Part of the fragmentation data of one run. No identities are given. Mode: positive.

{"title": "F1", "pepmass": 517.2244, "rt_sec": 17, "mz": [175.1073, 158.0809, 129.1018, 176.1102, 130.0497, 159.0829, 84.0451, 130.1051], "intensity": [9999, 4130, 1096, 954, 489, 410, 185, 172]}

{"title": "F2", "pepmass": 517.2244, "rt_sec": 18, "mz": [175.1075, 158.0807, 129.1016, 176.1109, 130.0496, 159.0846, 84.0458], "intensity": [9999, 4155, 1067, 1003, 562, 538, 197]}

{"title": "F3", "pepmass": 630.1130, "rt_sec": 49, "mz": [465.0806, 257.0451, 425.0859, 447.0655, 139.0378, 481.0413, 287.0574, 127.0395, 275.0537, 297.0340], "intensity": [9999, 7421, 7148, 6474, 5580, 4877, 4570, 4018, 4018, 3374]}

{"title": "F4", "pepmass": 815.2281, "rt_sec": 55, "mz": [188.0698, 205.0968, 287.0555, 305.0644, 443.0977, 139.0372, 307.0789, 275.0539, 189.0724, 146.0591], "intensity": [9999, 4379, 2695, 2442, 1874, 1694, 1671, 1660, 1518, 1455]}

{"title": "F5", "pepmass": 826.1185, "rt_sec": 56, "mz": [622.0281, 188.0701, 623.0342, 205.0970, 146.0600, 147.0636, 189.0695], "intensity": [9999, 3130, 1165, 1047, 544, 264, 258]}

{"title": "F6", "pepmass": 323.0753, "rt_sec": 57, "mz": [139.0379, 153.0156, 140.0417, 109.0274], "intensity": [9999, 1738, 1013, 494]}

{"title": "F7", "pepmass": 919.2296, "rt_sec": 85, "mz": [307.0810, 139.0383, 308.0842, 181.0492, 289.0702, 151.0381, 169.0491, 140.0415, 309.0855, 163.0379], "intensity": [9999, 6977, 1893, 1119, 854, 850, 832, 573, 217, 200]}

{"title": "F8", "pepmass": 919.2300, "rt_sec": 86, "mz": [307.0808, 139.0384, 308.0840, 181.0490, 151.0385, 169.0491, 289.0704, 140.0417, 309.0858, 163.0385], "intensity": [9999, 7797, 1954, 1236, 948, 856, 840, 612, 245, 199]}

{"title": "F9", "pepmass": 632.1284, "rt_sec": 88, "mz": [139.0383, 329.0636, 307.0816, 363.0395, 181.0498, 381.0476, 330.0668, 289.0697, 151.0385, 308.0823], "intensity": [9999, 6137, 3752, 1642, 1209, 1020, 890, 864, 782, 695]}

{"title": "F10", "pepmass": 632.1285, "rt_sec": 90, "mz": [139.0384, 329.0626, 307.0816, 363.0400, 181.0494, 381.0504, 335.0566, 140.0415, 151.0353, 289.0704], "intensity": [9999, 7480, 5424, 1867, 1493, 1265, 1106, 1011, 831, 826]}

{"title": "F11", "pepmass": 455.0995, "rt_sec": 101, "mz": [139.0385, 347.0465, 365.0538, 140.0415, 227.0232, 329.0323, 123.0441, 245.0305, 377.0565, 179.0022], "intensity": [9999, 2014, 1354, 980, 820, 815, 745, 630, 575, 565]}

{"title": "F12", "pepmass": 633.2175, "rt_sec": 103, "mz": [139.0381, 291.0858, 123.0439, 165.0541, 292.0890, 207.0644, 147.0433, 313.0522, 273.0773, 140.0424], "intensity": [9999, 9633, 2817, 2151, 1919, 1593, 895, 807, 767, 762]}

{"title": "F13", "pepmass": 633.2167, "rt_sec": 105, "mz": [291.0857, 313.0558, 139.0386, 295.0451, 267.0505, 233.0464, 123.0429, 165.0531, 277.0346, 165.0154], "intensity": [9999, 9023, 8964, 3535, 3061, 2915, 2793, 2433, 2125, 2038]}

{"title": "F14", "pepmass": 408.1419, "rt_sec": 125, "mz": [232.0719, 241.0766, 217.0693, 320.1063, 166.0448, 204.0616, 195.0868, 153.0414, 144.0367, 287.0646], "intensity": [9999, 9833, 5039, 3242, 2474, 2428, 1656, 1455, 1339, 1288]}

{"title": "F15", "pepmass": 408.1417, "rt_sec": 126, "mz": [232.0716, 241.0765, 217.0693, 320.1061, 204.0620, 166.0448, 144.0365, 287.0636, 195.0865, 153.0407], "intensity": [9999, 8900, 4992, 3647, 2595, 2348, 1597, 1534, 1435, 1382]}

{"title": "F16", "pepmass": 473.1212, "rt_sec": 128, "mz": [315.0603, 297.0499, 84.9590, 279.0398, 195.0879, 316.0607, 298.0507, 102.9716, 163.0373, 283.0621], "intensity": [9999, 7182, 4362, 2502, 1534, 1417, 1065, 800, 770, 581]}

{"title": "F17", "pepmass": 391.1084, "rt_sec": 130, "mz": [195.0869, 138.0656, 196.0906, 139.0697, 389.1745, 163.0380, 110.0699], "intensity": [9999, 1617, 1262, 135, 130, 124, 108]}

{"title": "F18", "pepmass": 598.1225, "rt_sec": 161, "mz": [449.0859, 139.0378, 287.0551, 257.0414, 409.0905, 483.0591, 271.0583, 275.0538, 311.0518, 431.0700], "intensity": [9999, 9926, 8754, 8734, 4548, 3906, 3452, 3320, 3283, 3037]}

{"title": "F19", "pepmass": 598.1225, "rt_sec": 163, "mz": [449.0832, 287.0543, 139.0394, 275.0551, 257.0428, 299.0515, 409.0911, 127.0387, 465.0481, 123.0425], "intensity": [9999, 9564, 8622, 8075, 7040, 6440, 6313, 4502, 4338, 4101]}

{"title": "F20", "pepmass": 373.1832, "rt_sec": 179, "mz": [373.1831, 208.0966, 191.0688, 371.1662, 179.0716, 163.0742, 139.0434, 190.0855, 195.0868], "intensity": [9999, 4516, 4172, 2003, 1039, 1014, 903, 817, 572]}

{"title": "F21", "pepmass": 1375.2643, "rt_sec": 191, "mz": [139.0384, 459.0923, 289.0704, 151.0384, 460.0963, 307.0814, 140.0416, 153.0175, 290.0739, 461.0978], "intensity": [9999, 4016, 3842, 2242, 1024, 916, 755, 670, 648, 185]}

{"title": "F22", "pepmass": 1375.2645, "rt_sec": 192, "mz": [139.0384, 289.0702, 459.0920, 151.0385, 307.0808, 460.0959, 153.0178, 140.0420, 290.0737, 461.0964], "intensity": [9999, 3801, 3796, 2342, 942, 900, 763, 689, 551, 215]}

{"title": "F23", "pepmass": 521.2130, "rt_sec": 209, "mz": [179.0698, 139.0382, 175.1072, 347.1114, 158.0797, 180.0726, 181.0492, 163.0384, 329.1023, 151.0388], "intensity": [9999, 2614, 1698, 1394, 1380, 1349, 1088, 745, 463, 373]}

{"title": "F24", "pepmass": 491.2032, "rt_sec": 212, "mz": [165.0546, 317.1037, 175.1072, 158.0814, 318.1031, 123.0431, 147.0455, 166.0563, 207.0660, 129.0995], "intensity": [9999, 4914, 3737, 2656, 1349, 1318, 1295, 1260, 1117, 857]}

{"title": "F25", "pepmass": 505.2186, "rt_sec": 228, "mz": [179.0702, 158.0795, 175.1071, 331.1164, 165.0537, 123.0443, 180.0730, 177.1631, 147.0422, 137.0561], "intensity": [9999, 1888, 1543, 1539, 1329, 1206, 1148, 663, 580, 403]}

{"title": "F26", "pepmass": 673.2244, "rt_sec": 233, "mz": [347.1124, 499.1249, 329.1022, 139.0381, 179.0687, 153.0175, 175.1077, 191.0711, 500.1266, 348.1154], "intensity": [9999, 8075, 7729, 7216, 6640, 3459, 3261, 3076, 2868, 2863]}

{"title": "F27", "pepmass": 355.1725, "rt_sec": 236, "mz": [355.1729, 177.1632, 121.1006, 203.0534, 193.1201], "intensity": [9999, 2129, 692, 626, 403]}

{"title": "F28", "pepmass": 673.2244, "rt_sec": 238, "mz": [179.0697, 139.0385, 175.1071, 191.0698, 163.0387, 158.0803, 180.0729, 329.1029, 140.0411, 347.1119], "intensity": [9999, 9091, 2849, 2001, 1831, 1543, 1216, 1157, 753, 542]}

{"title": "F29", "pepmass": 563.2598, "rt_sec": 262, "mz": [221.1158, 319.0789, 139.0382, 151.0396, 389.1594, 222.1202, 175.1071, 163.0382, 320.0856, 181.0473], "intensity": [9999, 4199, 2990, 2700, 1830, 1712, 1633, 1346, 1111, 980]}

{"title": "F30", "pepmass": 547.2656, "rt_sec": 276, "mz": [221.1169, 303.0858, 151.0377, 373.1640, 222.1191, 175.1069, 139.0381, 158.0804, 165.0534, 545.1998], "intensity": [9999, 5224, 3064, 2147, 1351, 1272, 1088, 1038, 1038, 873]}

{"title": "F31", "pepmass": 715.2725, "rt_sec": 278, "mz": [319.0800, 139.0379, 541.1686, 371.1473, 389.1593, 301.0706, 153.0184, 221.1177, 181.0490, 163.0391], "intensity": [9999, 8642, 5717, 3625, 3518, 3225, 3086, 3025, 2571, 2553]}

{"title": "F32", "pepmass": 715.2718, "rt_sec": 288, "mz": [221.1170, 139.0386, 163.0379, 233.1165, 151.0379, 175.1069, 222.1208, 371.1460, 140.0422, 301.0689], "intensity": [9999, 8705, 2829, 2632, 2378, 2263, 1738, 1103, 996, 917]}

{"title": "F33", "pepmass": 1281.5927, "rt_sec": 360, "mz": [625.1577, 1281.5950, 679.4141, 626.1611, 343.0632, 305.0831, 511.3581, 680.4264, 419.3309, 659.1378], "intensity": [9999, 6786, 3195, 2702, 2093, 1913, 1164, 1029, 959, 879]}

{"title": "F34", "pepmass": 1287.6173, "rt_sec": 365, "mz": [625.1595, 435.3228, 626.1602, 305.0830, 417.3149, 453.3346, 553.3912, 343.0663, 163.0611, 535.3796], "intensity": [9999, 2661, 2364, 2228, 1838, 1813, 1744, 1629, 1523, 1465]}

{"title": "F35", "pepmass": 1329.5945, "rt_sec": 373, "mz": [625.1628, 1329.5898, 727.4197, 305.0850, 626.1610, 343.0620, 131.0497, 728.4266, 435.3267, 405.3172], "intensity": [9999, 7563, 4758, 2433, 2210, 1593, 1450, 1005, 748, 702]}

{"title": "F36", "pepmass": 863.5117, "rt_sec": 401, "mz": [863.5083, 861.4962, 184.0720, 535.2908, 860.4781, 859.4810, 569.2907, 536.2828], "intensity": [9999, 7875, 2156, 971, 892, 632, 540, 460]}

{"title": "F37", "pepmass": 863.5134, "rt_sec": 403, "mz": [863.5148, 861.4958, 184.0716, 860.4893, 535.2936, 859.4810, 569.2891, 536.2954, 551.2774, 567.2794], "intensity": [9999, 8691, 1543, 811, 799, 604, 451, 329, 302, 278]}

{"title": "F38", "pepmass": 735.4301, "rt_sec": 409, "mz": [735.4298, 184.0746, 441.2086, 535.2855, 119.0892], "intensity": [9999, 1280, 829, 600, 486]}

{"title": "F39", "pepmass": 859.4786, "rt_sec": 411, "mz": [859.4828, 184.0723, 857.4694, 537.2916], "intensity": [9999, 2215, 2123, 439]}

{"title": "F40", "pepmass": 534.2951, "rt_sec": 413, "mz": [531.3665, 532.3704, 501.3547, 399.2834], "intensity": [9999, 5538, 4207, 2913]}

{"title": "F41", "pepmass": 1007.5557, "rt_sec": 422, "mz": [1007.5568, 1005.5233, 335.2571, 313.2789], "intensity": [9999, 1183, 560, 552]}

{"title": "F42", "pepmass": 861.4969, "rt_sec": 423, "mz": [861.4989, 859.4795, 184.0737, 858.4570, 857.4650, 335.2571], "intensity": [9999, 6069, 1803, 1534, 685, 466]}

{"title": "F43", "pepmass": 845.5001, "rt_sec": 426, "mz": [184.0731, 843.4910, 845.4975, 185.0758, 617.5168, 551.2790], "intensity": [9999, 4716, 2903, 1136, 561, 547]}

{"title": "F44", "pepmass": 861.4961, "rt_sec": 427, "mz": [861.4960, 859.4814, 184.0747, 551.2842, 858.4706, 552.2883, 857.4709], "intensity": [9999, 2690, 1411, 993, 756, 475, 395]}

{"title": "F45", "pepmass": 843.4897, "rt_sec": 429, "mz": [843.4863, 184.0739, 841.4912, 549.2646, 313.2780], "intensity": [9999, 6918, 675, 607, 566]}

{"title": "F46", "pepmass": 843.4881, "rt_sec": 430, "mz": [843.4856, 184.0729, 273.1842, 313.2725, 603.4650, 549.2817, 841.4578, 535.2849, 365.2401, 291.1952], "intensity": [9999, 9735, 987, 974, 793, 665, 638, 626, 613, 490]}

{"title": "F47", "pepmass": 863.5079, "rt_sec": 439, "mz": [863.5116, 861.4981, 860.4922, 859.4836, 603.4595, 184.0735, 518.3929, 313.2740, 517.3983, 335.2552], "intensity": [9999, 5898, 2314, 2071, 2029, 1806, 1806, 1535, 1407, 1178]}

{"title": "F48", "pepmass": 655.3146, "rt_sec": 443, "mz": [655.3144, 595.2971, 596.2931, 481.3422], "intensity": [9999, 1573, 1093, 492]}

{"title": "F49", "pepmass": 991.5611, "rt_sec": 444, "mz": [991.5591, 184.0740, 989.5322, 987.5756, 697.3491], "intensity": [9999, 640, 518, 512, 446]}

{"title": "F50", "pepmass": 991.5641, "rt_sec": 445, "mz": [991.5613, 184.0738], "intensity": [9999, 754]}

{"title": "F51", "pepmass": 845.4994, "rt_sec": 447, "mz": [845.5007, 184.0737, 843.4845, 313.2745, 661.4576, 275.1963, 519.2891, 263.2007, 335.2619, 842.4677], "intensity": [9999, 6747, 1712, 907, 602, 583, 507, 501, 488, 488]}

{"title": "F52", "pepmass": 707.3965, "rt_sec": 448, "mz": [707.3983, 519.2926, 184.0728, 429.1675, 335.2547, 520.2988, 705.3890], "intensity": [9999, 2143, 1088, 727, 609, 462, 457]}

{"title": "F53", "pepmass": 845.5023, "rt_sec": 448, "mz": [845.5051, 184.0723, 843.4879, 313.2781, 535.2881, 365.2325, 185.0765, 519.2954, 842.4714, 273.1787], "intensity": [9999, 6342, 1629, 1518, 771, 715, 599, 594, 548, 534]}

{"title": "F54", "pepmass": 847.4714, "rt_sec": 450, "mz": [847.4678, 845.5037, 184.0734, 313.2723, 591.2264, 365.2318, 535.2867, 273.1839, 844.4842, 603.4643], "intensity": [9999, 7187, 821, 799, 799, 681, 451, 404, 356, 309]}

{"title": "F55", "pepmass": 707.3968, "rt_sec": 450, "mz": [707.3981, 705.4045, 429.1748, 519.2938, 184.0719, 430.1767], "intensity": [9999, 4172, 1838, 1466, 1333, 562]}

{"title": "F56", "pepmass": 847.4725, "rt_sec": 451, "mz": [845.5036, 847.4728, 184.0732, 535.2943, 313.2715, 551.2773, 591.2215, 536.2975, 844.4973, 365.2315], "intensity": [9999, 6391, 1409, 748, 683, 334, 322, 302, 269, 246]}

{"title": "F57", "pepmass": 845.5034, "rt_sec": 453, "mz": [845.5022, 843.4940, 184.0750, 535.2913, 551.2842, 365.2342, 313.2726, 273.1842, 333.2053, 603.4590], "intensity": [9999, 788, 757, 757, 597, 418, 369, 252, 233, 206]}

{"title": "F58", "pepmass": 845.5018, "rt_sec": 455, "mz": [845.5020, 184.0725, 843.4862, 313.2735, 535.2837, 365.2319, 551.2830, 273.1841, 603.4586, 291.1956], "intensity": [9999, 1267, 723, 690, 632, 619, 590, 579, 330, 276]}

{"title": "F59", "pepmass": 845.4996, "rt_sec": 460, "mz": [843.4883, 845.5038, 184.0722, 313.2714, 519.2961, 365.2328, 291.1965, 273.1840, 842.4861, 551.2755], "intensity": [9999, 9140, 4406, 2293, 1193, 1036, 961, 873, 663, 634]}

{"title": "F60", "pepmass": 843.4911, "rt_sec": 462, "mz": [843.4872, 184.0725, 313.2730, 841.4736, 603.4633, 273.1832, 519.2960, 365.2348, 347.2266, 335.2607], "intensity": [9999, 5458, 3369, 2106, 2007, 1676, 1470, 1075, 1030, 1022]}

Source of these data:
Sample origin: Camellia sinensis
Instrument: maXis
Extract: ethanol-water (19:1)
Brand: Salada
Method: C18 RP-UHPLC, maXis Impact HD, ESI positive
Treatment: no brewing (dry leaves)
Strain: Green tea
Material: dry tea leaves
Data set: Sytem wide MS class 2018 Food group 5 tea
